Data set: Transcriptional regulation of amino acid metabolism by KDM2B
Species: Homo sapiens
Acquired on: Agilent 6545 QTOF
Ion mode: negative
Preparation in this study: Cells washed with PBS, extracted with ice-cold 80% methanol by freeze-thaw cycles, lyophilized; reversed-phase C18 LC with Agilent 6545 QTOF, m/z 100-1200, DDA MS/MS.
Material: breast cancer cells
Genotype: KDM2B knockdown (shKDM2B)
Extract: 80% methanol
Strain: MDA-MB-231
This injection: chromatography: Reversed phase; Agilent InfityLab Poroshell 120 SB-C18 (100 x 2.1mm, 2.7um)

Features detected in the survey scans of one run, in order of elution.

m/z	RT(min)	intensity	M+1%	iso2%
157.050	5.53	1.8e5	-	-
391.166	5.53	3.7e4	21	-
144.065	5.55	9.6e4	-	-
388.173	5.57	6.4e4	16	-
300.904	5.58	8.6e4	6	62
261.128	5.58	2.9e5	-	-
178.034	5.58	6.5e4	-	-
158.081	5.59	1.9e5	-	-
98.060	5.59	1.6e5	-	-
265.133	5.59	8.5e4	12	-
171.065	5.60	5.2e4	-	-
267.081	5.61	1.1e5	15	-
464.688	5.61	5.4e4	43	-
130.016	5.62	3.9e4	-	-
259.130	5.65	2.4e5	-	-
215.056	5.65	3.6e4	-	-
234.026	5.66	9.9e4	-	-
296.082	5.66	9.5e4	9	-
358.083	5.67	3.8e4	-	-
164.926	5.67	1.1e5	-	-
293.151	5.67	4.3e4	19	-
144.065	5.68	8.6e4	-	-
279.098	5.70	3.6e4	-	-
125.059	5.70	3.5e4	-	-
427.124	5.70	4.7e4	31	-
165.020	5.75	1.1e5	-	-
500.206	5.75	8.0e4	49	-
144.034	5.75	5.2e4	-	-
615.209	5.75	4.5e4	28	-
491.645	5.76	7.4e4	47	-
419.242	5.77	8.5e4	25	-
176.024	5.77	8.2e4	-	-
380.146	5.79	4.6e4	-	-
331.141	5.79	4.1e4	17	-
525.166	5.79	5.9e4	32	-
197.043	5.81	1.6e5	7	-
187.013	5.81	6.2e4	-	-
146.937	5.84	9.2e4	-	-
426.135	5.86	5.5e4	18	-
131.034	5.87	6.9e4	-	-
366.215	5.87	3.6e4	22	-
215.082	5.89	1.4e5	-	-
187.060	5.89	3.4e4	-	-
220.029	5.92	6.6e4	-	-
328.151	5.92	5.2e4	-	-
127.075	5.92	4.6e4	-	-
245.103	5.93	1.7e5	13	-
255.087	5.95	4.6e4	-	-
332.126	5.97	3.6e4	-	-
164.926	5.98	1.1e5	-	-
220.064	5.98	9.7e4	-	-
98.023	6.01	6.7e4	-	-
525.166	6.01	5.9e4	19	-
642.322	6.04	9.5e4	29	8
452.168	6.04	6.3e4	21	-
336.156	6.07	1.8e5	18	-
130.016	6.07	4.4e4	-	-
233.043	6.09	3.5e4	-	-
320.129	6.11	7.4e4	-	-
318.109	6.11	5.2e4	-	-
126.001	6.12	6.5e4	-	-
169.991	6.13	9.0e4	-	-
273.017	6.15	4.6e4	-	-
352.161	6.15	3.7e4	19	-
293.151	6.16	2.5e5	15	-
278.033	6.16	3.4e4	-	-
327.135	6.17	6.8e4	20	-
252.088	6.20	1.5e5	14	-
356.183	6.20	5.7e4	19	-
229.072	6.21	3.6e4	-	-
197.043	6.22	1.7e5	6	-
187.013	6.23	5.6e4	-	-
147.029	6.24	8.4e4	-	-
176.036	6.24	4.2e4	-	-
411.127	6.25	1.0e5	17	-
92.994	6.25	4.7e4	-	-
221.946	6.25	3.7e4	-	-
293.115	6.26	1.3e5	14	-
382.551	6.27	2.4e5	29	-
190.018	6.27	7.1e4	-	-
201.076	6.28	9.8e4	-	-
905.475	6.28	1.5e5	52	14
462.114	6.34	4.4e4	27	-
535.084	6.34	4.2e4	-	-
443.170	6.35	7.0e4	19	27
518.224	6.36	5.9e4	51	-
232.047	6.36	5.8e4	-	-
287.125	6.37	5.0e4	-	-
452.097	6.39	4.2e4	28	-
172.097	6.40	3.5e4	-	-
299.116	6.41	4.2e4	16	-
188.022	6.42	5.4e4	-	-
232.119	6.43	2.9e5	-	-
278.125	6.43	1.0e5	-	-
268.095	6.43	7.0e4	-	-
146.081	6.43	5.8e4	-	-
92.994	6.43	4.5e4	-	-
221.851	6.43	3.7e4	-	-
339.102	6.50	1.4e5	16	-
115.919	6.50	3.6e4	-	-
699.320	6.51	2.8e5	71	-
500.309	6.51	1.3e5	25	4
426.143	6.51	3.6e4	21	31
302.152	6.53	2.2e5	-	-
295.112	6.54	5.2e4	16	-
362.173	6.54	3.4e4	14	-
166.923	6.55	4.0e4	-	-
131.034	6.56	6.7e4	-	-
599.352	6.57	1.0e5	31	5
221.946	6.57	3.7e4	-	-
630.787	6.59	1.4e5	58	-
278.033	6.59	3.4e4	-	-
254.067	6.61	4.1e4	-	-
784.151	6.62	2.6e5	32	8
356.092	6.62	1.1e5	16	-
243.087	6.63	6.5e4	-	-
358.198	6.64	4.2e4	-	-
235.022	6.66	7.9e4	-	-
331.140	6.66	5.6e4	-	-
364.188	6.67	4.3e4	19	-
706.218	6.69	6.3e4	32	14
228.043	6.69	5.6e4	-	-
684.375	6.69	4.4e4	80	-
812.323	6.70	1.1e5	40	11
188.092	6.73	2.9e5	-	-
316.187	6.73	6.7e4	-	-
680.317	6.74	9.7e4	69	-
396.187	6.74	4.0e4	21	-
402.134	6.78	4.9e4	20	-
687.327	6.80	4.1e4	66	-
363.112	6.81	5.3e4	17	31
188.022	6.81	5.2e4	-	-
334.177	6.81	4.6e4	18	-
164.926	6.84	1.2e5	-	-
154.013	6.85	5.1e4	-	-
200.038	6.85	4.7e4	-	-
193.016	6.85	3.6e4	-	-
607.258	6.87	1.2e5	32	10
243.087	6.88	6.5e4	-	-
270.026	6.90	1.0e5	-	-
92.927	6.93	4.8e4	-	-
487.196	6.95	5.7e4	32	-
472.242	6.96	1.3e5	21	4
244.028	6.96	4.0e4	-	-
215.092	6.97	3.2e5	-	-
241.119	6.97	1.7e5	16	-
221.946	6.97	3.8e4	-	-
130.991	6.98	6.7e4	-	-
229.108	6.99	1.2e5	13	-
677.226	7.01	3.4e4	34	-
185.027	7.04	2.5e5	8	-
505.198	7.04	1.4e5	24	-
385.246	7.04	8.0e4	18	-
300.193	7.05	2.9e5	16	-
101.023	7.05	1.3e5	-	-
158.081	7.05	1.1e5	-	-
599.352	7.07	1.8e5	30	6
398.152	7.07	4.3e4	20	39
344.183	7.07	3.8e4	-	-
172.829	7.09	3.4e4	-	-
145.050	7.09	1.1e5	-	-
257.103	7.12	6.0e4	15	-
130.991	7.14	6.2e4	-	-
295.112	7.14	5.4e4	17	-
279.148	7.14	1.2e5	16	32
311.159	7.14	3.7e4	-	-
455.252	7.16	1.4e5	23	4
203.034	7.17	8.5e4	-	-
120.044	7.17	4.8e4	-	-
719.344	7.18	1.1e5	79	-
144.991	7.21	7.8e4	-	-
585.220	7.23	3.0e5	33	7
659.254	7.23	4.0e4	40	9
440.214	7.24	3.8e4	22	-
158.011	7.26	5.0e4	-	-
399.273	7.27	6.7e4	22	-
626.399	7.27	4.7e4	32	-
321.109	7.27	3.4e4	20	-
339.102	7.28	7.5e4	20	-
241.119	7.30	3.0e5	11	-
164.926	7.30	1.1e5	-	-
170.832	7.31	6.3e4	-	-
277.156	7.31	3.6e4	15	-
135.044	7.32	5.7e4	-	-
300.193	7.32	3.4e4	-	-
158.081	7.33	1.5e5	-	-
176.935	7.33	1.0e5	-	-
323.070	7.33	7.5e4	14	-
716.312	7.33	6.4e4	31	8
344.183	7.33	4.0e4	-	-
289.058	7.33	3.5e4	-	-
131.070	7.34	1.4e5	-	-
747.338	7.34	4.1e4	36	14
317.124	7.35	8.7e4	-	-
239.059	7.36	1.4e5	11	-
243.087	7.36	4.5e4	-	-
605.262	7.37	7.1e4	31	7
316.187	7.40	1.1e5	-	-
577.778	7.41	3.5e4	59	-
239.092	7.43	5.0e4	18	-
